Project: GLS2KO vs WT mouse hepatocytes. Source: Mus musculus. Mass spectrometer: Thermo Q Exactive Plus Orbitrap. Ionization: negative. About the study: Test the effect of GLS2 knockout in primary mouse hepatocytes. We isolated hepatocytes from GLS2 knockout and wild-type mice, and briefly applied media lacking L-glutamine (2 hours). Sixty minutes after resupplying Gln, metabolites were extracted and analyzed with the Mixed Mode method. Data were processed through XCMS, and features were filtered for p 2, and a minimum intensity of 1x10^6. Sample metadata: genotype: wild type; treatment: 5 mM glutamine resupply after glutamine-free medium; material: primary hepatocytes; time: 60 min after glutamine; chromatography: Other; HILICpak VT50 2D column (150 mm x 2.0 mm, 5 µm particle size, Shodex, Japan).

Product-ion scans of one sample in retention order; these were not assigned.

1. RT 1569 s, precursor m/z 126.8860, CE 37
126.905:100

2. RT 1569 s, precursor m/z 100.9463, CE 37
84.952:4 100.946:100

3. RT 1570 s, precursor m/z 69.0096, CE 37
57.583:43 69.010:100

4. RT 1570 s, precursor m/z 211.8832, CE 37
61.988:2 78.959:3 96.970:11 126.905:100 128.045:3 211.884:5

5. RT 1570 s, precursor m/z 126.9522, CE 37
126.905:100 127.050:1

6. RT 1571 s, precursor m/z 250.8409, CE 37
71.999:4 75.930:2 100.946:100 126.906:11 227.869:2 250.842:14

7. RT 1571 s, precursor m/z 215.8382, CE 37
73.982:4 107.917:4 126.905:57 215.838:100

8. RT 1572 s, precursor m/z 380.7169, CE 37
126.905:100 380.716:14

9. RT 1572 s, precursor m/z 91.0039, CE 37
55.185:18 70.881:17 71.025:100

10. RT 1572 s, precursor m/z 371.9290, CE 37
126.905:100

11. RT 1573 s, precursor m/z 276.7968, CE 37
126.905:100 276.800:77

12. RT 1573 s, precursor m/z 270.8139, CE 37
74.735:2 88.092:2 126.905:100 148.239:3

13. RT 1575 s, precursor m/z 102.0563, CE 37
72.426:62 102.056:100

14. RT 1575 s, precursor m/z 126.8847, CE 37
126.905:100 127.052:1

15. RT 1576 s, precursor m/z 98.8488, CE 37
82.954:100

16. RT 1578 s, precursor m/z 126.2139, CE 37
52.338:50 72.410:100 80.156:47 109.926:50 116.394:63 126.211:60

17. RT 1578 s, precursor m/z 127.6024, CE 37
64.790:92 91.087:100

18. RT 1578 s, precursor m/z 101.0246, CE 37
84.951:100

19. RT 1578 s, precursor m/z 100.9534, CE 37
84.951:100

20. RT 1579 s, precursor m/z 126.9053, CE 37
126.905:100 127.048:1

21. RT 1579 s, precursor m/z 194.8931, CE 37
126.905:100 194.893:5

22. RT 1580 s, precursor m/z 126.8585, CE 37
126.905:100 127.049:1

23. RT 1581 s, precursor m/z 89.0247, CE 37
50.564:47 61.168:48 63.769:40 72.383:100 77.988:43 89.025:85

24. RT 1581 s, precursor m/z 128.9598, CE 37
63.084:100 83.058:100 113.048:100 117.949:97

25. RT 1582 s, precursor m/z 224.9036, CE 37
72.891:2 96.935:2 126.905:100

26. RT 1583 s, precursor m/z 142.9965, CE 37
51.388:17 55.785:19 55.946:16 57.404:16 71.513:18 72.108:29 75.009:100 87.023:19 96.340:16

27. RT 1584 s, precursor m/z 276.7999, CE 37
126.905:100 276.800:76

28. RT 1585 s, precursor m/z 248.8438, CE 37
98.949:100 112.986:1 126.905:11 248.844:14

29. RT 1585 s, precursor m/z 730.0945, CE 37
78.959:100 134.048:12 211.001:8 312.951:23 342.011:6 346.059:7 355.030:6 448.008:53 490.016:11 562.036:32

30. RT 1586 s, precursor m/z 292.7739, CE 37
55.996:4 126.905:100 212.020:4 292.774:35
